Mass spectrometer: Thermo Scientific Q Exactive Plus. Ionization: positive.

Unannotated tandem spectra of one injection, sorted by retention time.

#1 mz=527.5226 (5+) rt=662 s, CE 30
190.120   150;
199.125   695;
199.627   161;
207.639   79;
221.138   1000;
221.640   163;
222.141   73;
229.652   98;
239.148   99;
243.151   408;
243.652   93;
251.664   76;
256.164   84;
265.164   287;
283.175   253;
285.516   76;
309.191   105;
327.200   139;
353.216   77;
371.226   109;
415.252   79;
459.280   67

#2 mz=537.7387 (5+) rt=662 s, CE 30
190.120   110;
199.125   545;
199.626   116;
207.638   113;
221.138   1000;
221.640   142;
229.651   232;
243.151   360;
243.653   123;
251.664   260;
265.164   337;
270.840   154;
273.677   207;
283.175   166;
285.515   141;
295.691   144;
300.190   123;
309.190   109;
314.866   114;
327.200   101;
353.216   100;
371.228   96

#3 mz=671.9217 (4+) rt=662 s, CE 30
193.049   426;
199.125   460;
207.639   176;
221.138   853;
229.652   348;
237.076   1000;
243.151   318;
251.664   355;
265.165   165;
273.678   298;
281.103   217;
283.174   178;
285.515   170;
300.191   189;
305.866   164;
663.659   283;
667.668   529;
667.917   867;
668.166   640;
668.417   187;
668.668   162;
671.926   468

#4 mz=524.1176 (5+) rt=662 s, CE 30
190.119   126;
199.125   770;
199.627   117;
205.107   169;
221.138   1000;
221.639   173;
239.148   116;
243.151   341;
243.650   144;
251.664   146;
265.164   257;
265.662   147;
283.175   270;
309.191   118;
327.202   184;
415.253   110;
503.308   107;
520.573   131;
520.824   156;
591.360   107;
635.388   150;
679.414   154

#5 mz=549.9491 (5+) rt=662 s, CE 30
199.125   416;
207.065   1000;
207.638   136;
221.138   683;
221.640   123;
229.651   217;
243.151   291;
251.664   193;
265.164   174;
273.678   189;
283.175   146;
285.516   98;
295.691   131;
317.704   141;
327.202   114;
353.216   98;
533.258   297;
543.139   108;
543.340   203;
543.540   150;
546.745   105;
546.946   119

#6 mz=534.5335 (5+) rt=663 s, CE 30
190.120   119;
199.125   608;
199.626   88;
207.639   159;
219.122   94;
221.138   1000;
221.639   131;
229.652   280;
239.149   108;
243.151   386;
251.664   192;
265.164   343;
270.840   133;
273.677   177;
283.176   201;
285.515   125;
295.691   118;
309.191   111;
327.202   99;
353.217   122;
371.228   90;
459.280   95

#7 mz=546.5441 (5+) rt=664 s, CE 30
190.119   107;
199.125   526;
199.627   170;
207.638   194;
221.138   1000;
221.640   146;
229.651   347;
243.151   431;
251.664   315;
265.164   309;
270.840   216;
273.678   168;
283.175   210;
285.515   165;
295.691   140;
300.190   154;
309.190   149;
314.866   150;
317.704   143;
327.201   104;
329.541   101;
353.218   137

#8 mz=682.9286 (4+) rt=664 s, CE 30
199.125   729;
207.638   227;
221.138   1000;
229.651   332;
243.151   392;
251.665   392;
265.164   301;
270.841   193;
273.677   310;
283.174   277;
285.515   242;
295.691   251;
300.191   209;
320.541   185;
678.672   647;
678.923   958;
679.173   550;
679.424   330;
682.933   622;
831.179   176;
831.518   215;
846.195   176

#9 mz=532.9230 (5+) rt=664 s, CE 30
190.120   166;
197.625   78;
199.125   770;
199.626   134;
207.064   122;
219.122   62;
221.138   1000;
221.640   114;
222.141   73;
229.651   78;
239.148   109;
243.151   328;
243.653   67;
265.164   229;
283.175   266;
309.190   93;
327.201   191;
353.217   70;
371.227   170;
415.254   129;
459.279   83;
503.306   122

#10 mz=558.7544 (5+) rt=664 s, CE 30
199.125   753;
207.638   162;
221.138   1000;
221.640   151;
229.652   326;
243.151   405;
251.664   265;
265.165   270;
270.840   174;
273.677   172;
283.175   191;
285.515   155;
295.691   194;
300.191   234;
309.191   148;
314.865   167;
317.703   157;
551.945   180;
552.147   176;
552.345   198;
555.551   196;
635.390   161

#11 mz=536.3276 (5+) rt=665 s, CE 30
199.125   577;
199.627   121;
205.107   226;
207.638   127;
221.138   1000;
221.638   210;
229.651   183;
243.151   368;
243.650   295;
251.665   128;
265.164   251;
265.662   181;
283.174   187;
287.676   146;
309.689   109;
327.201   146;
371.227   107;
531.578   238;
531.831   212;
532.081   202;
635.391   207;
679.415   145

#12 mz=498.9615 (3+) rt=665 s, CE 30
110.036   190;
124.080   45;
133.086   471;
149.023   346;
177.112   187;
193.049   998;
194.053   94;
199.125   52;
221.138   100;
229.652   41;
237.076   1000;
238.079   104;
251.665   59;
281.102   59;
325.129   46;
369.154   41;
612.881   59;
613.382   41;
634.897   42;
643.406   56;
739.426   65;
739.930   42

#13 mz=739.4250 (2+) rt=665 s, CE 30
110.036   201;
117.091   25;
133.086   298;
149.023   161;
177.112   103;
193.049   436;
194.053   32;
221.138   49;
229.652   28;
237.076   1000;
238.079   93;
251.664   33;
281.102   117;
325.128   58;
369.154   58;
721.909   48;
722.404   29;
730.913   84;
731.414   69;
739.426   279;
1224.752   60;
1225.753   31

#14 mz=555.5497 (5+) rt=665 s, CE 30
199.125   772;
199.627   127;
207.638   147;
221.138   1000;
221.640   200;
229.652   412;
243.152   432;
243.654   158;
251.664   321;
256.164   150;
265.164   300;
270.841   165;
273.677   195;
283.175   178;
285.517   167;
295.691   180;
300.191   122;
309.191   155;
327.201   177;
339.717   117;
353.217   156;
371.228   127

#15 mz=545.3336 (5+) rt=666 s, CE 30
190.120   164;
199.125   685;
199.627   171;
221.138   1000;
221.640   106;
229.652   133;
243.151   407;
243.652   136;
251.664   163;
265.164   262;
270.840   111;
273.677   98;
283.175   259;
309.191   136;
327.202   165;
353.217   131;
371.230   117;
404.177   117;
415.254   117;
422.191   100;
450.185   117;
463.209   98

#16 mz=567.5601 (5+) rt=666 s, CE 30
199.125   612;
207.639   143;
221.138   1000;
229.651   297;
243.151   344;
251.664   319;
265.164   219;
270.840   146;
273.678   195;
283.174   181;
295.691   160;
300.191   162;
314.866   156;
317.704   144;
339.716   167;
353.216   145;
560.752   185;
560.950   333;
561.151   291;
564.156   147;
564.358   281;
564.556   213

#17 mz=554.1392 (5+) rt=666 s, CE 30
190.120   135;
199.125   721;
199.627   164;
207.639   69;
221.138   1000;
221.640   180;
229.652   159;
239.149   76;
243.151   415;
243.653   113;
251.664   101;
256.164   76;
265.164   305;
270.840   82;
283.175   213;
309.192   127;
327.201   170;
353.216   88;
371.227   122;
415.255   94;
459.280   81;
503.301   73

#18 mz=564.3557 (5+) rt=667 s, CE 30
199.125   682;
199.627   151;
207.065   330;
207.638   158;
221.138   1000;
221.640   177;
229.652   366;
243.151   433;
251.665   305;
256.164   141;
265.165   287;
270.839   229;
273.678   271;
283.175   196;
285.516   201;
295.691   171;
300.190   214;
309.190   119;
314.867   135;
327.199   131;
353.217   180;
679.420   117

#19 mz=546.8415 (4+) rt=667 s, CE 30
155.099   229;
175.096   104;
177.112   1000;
199.125   328;
205.107   180;
207.638   106;
221.138   546;
221.639   106;
229.651   161;
243.151   225;
243.650   163;
251.664   115;
265.164   143;
265.661   130;
273.677   107;
283.174   153;
287.675   150;
542.585   128;
542.838   135;
635.387   107;
679.417   159;
723.447   141

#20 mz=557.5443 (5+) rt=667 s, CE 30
199.125   695;
199.627   112;
207.638   126;
221.138   1000;
221.640   184;
229.651   200;
243.151   439;
243.652   115;
251.665   187;
265.164   325;
270.841   112;
273.677   114;
283.175   185;
285.516   128;
300.192   95;
309.190   126;
327.200   160;
353.215   105;
371.227   104;
415.253   95;
553.590   119;
679.418   101

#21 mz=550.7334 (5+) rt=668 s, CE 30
190.120   123;
199.125   644;
199.627   139;
207.065   65;
219.122   84;
221.138   1000;
221.640   155;
229.651   72;
239.148   89;
243.151   332;
243.652   89;
251.664   84;
265.164   275;
273.676   73;
283.175   244;
309.191   132;
327.202   139;
353.217   70;
371.226   121;
415.255   99;
459.278   72;
503.305   67

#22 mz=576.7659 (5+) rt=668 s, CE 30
199.125   636;
207.638   157;
221.138   1000;
221.640   186;
229.652   297;
243.151   415;
251.664   300;
265.164   210;
273.677   194;
283.175   185;
285.515   175;
295.690   210;
300.190   173;
309.191   147;
327.201   153;
339.717   156;
353.217   149;
569.558   149;
569.757   285;
569.956   211;
573.162   307;
573.360   235

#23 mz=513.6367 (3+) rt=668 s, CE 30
110.036   168;
133.086   381;
149.023   253;
177.112   160;
193.049   710;
194.053   64;
199.125   43;
221.138   77;
229.651   50;
237.075   1000;
238.079   113;
243.151   40;
251.664   38;
281.102   48;
634.893   69;
635.393   47;
643.406   64;
643.908   40;
665.418   42;
665.920   35;
761.440   53;
761.939   33

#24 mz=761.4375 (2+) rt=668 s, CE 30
110.036   205;
133.086   328;
149.023   139;
177.112   125;
193.049   395;
194.053   31;
221.138   60;
229.652   38;
237.076   1000;
238.079   89;
243.151   29;
251.664   33;
281.102   125;
325.128   63;
369.154   59;
743.918   55;
744.425   45;
752.926   89;
753.427   77;
761.440   353;
1268.782   54;
1269.783   32

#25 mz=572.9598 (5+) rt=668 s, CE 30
199.125   546;
199.627   123;
207.639   226;
221.138   1000;
221.640   158;
229.651   280;
243.151   403;
251.664   251;
256.163   151;
265.164   310;
270.840   120;
273.677   170;
283.175   228;
285.515   194;
295.691   192;
300.191   216;
305.866   131;
309.190   122;
317.704   120;
327.201   121;
353.216   132;
355.263   161

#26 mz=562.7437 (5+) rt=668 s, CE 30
193.049   73;
199.125   793;
199.627   143;
207.638   102;
212.133   76;
219.122   76;
221.138   1000;
221.640   194;
229.652   105;
237.076   96;
243.151   446;
243.652   82;
251.665   92;
265.164   300;
270.839   74;
283.175   233;
285.515   73;
309.191   154;
327.202   188;
371.228   128;
415.254   94;
459.280   120

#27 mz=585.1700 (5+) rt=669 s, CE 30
207.638   165;
221.138   1000;
229.652   274;
243.151   327;
251.664   223;
265.164   235;
270.839   156;
273.678   257;
283.175   167;
291.190   134;
295.692   151;
300.191   169;
317.704   154;
327.201   132;
328.711   138;
353.217   160;
578.361   226;
578.561   426;
578.761   273;
581.967   388;
582.166   276;
582.368   161

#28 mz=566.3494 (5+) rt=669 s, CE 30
199.125   798;
199.626   135;
207.638   203;
219.123   82;
221.138   1000;
221.640   155;
229.652   183;
243.151   566;
243.652   122;
251.664   207;
256.164   126;
265.164   396;
270.840   180;
273.678   143;
283.174   265;
285.515   213;
300.190   86;
309.191   141;
314.866   103;
327.201   159;
353.217   113;
371.227   120

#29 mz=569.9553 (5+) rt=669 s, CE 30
199.125   642;
199.627   146;
207.638   241;
221.138   1000;
221.640   207;
229.652   309;
243.152   398;
243.651   137;
251.664   258;
265.164   227;
273.677   166;
283.175   219;
285.515   142;
295.691   144;
300.191   151;
309.191   139;
327.201   155;
353.217   128;
563.746   169;
565.101   127;
566.952   153;
567.152   220

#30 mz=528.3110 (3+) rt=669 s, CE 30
110.036   186;
124.080   53;
131.070   43;
133.086   480;
149.023   307;
177.112   232;
193.049   917;
194.053   69;
199.125   62;
221.138   118;
229.651   55;
237.075   1000;
238.079   100;
243.151   48;
251.665   41;
281.102   62;
656.905   72;
657.407   51;
665.419   83;
665.920   47;
687.431   69;
783.452   49
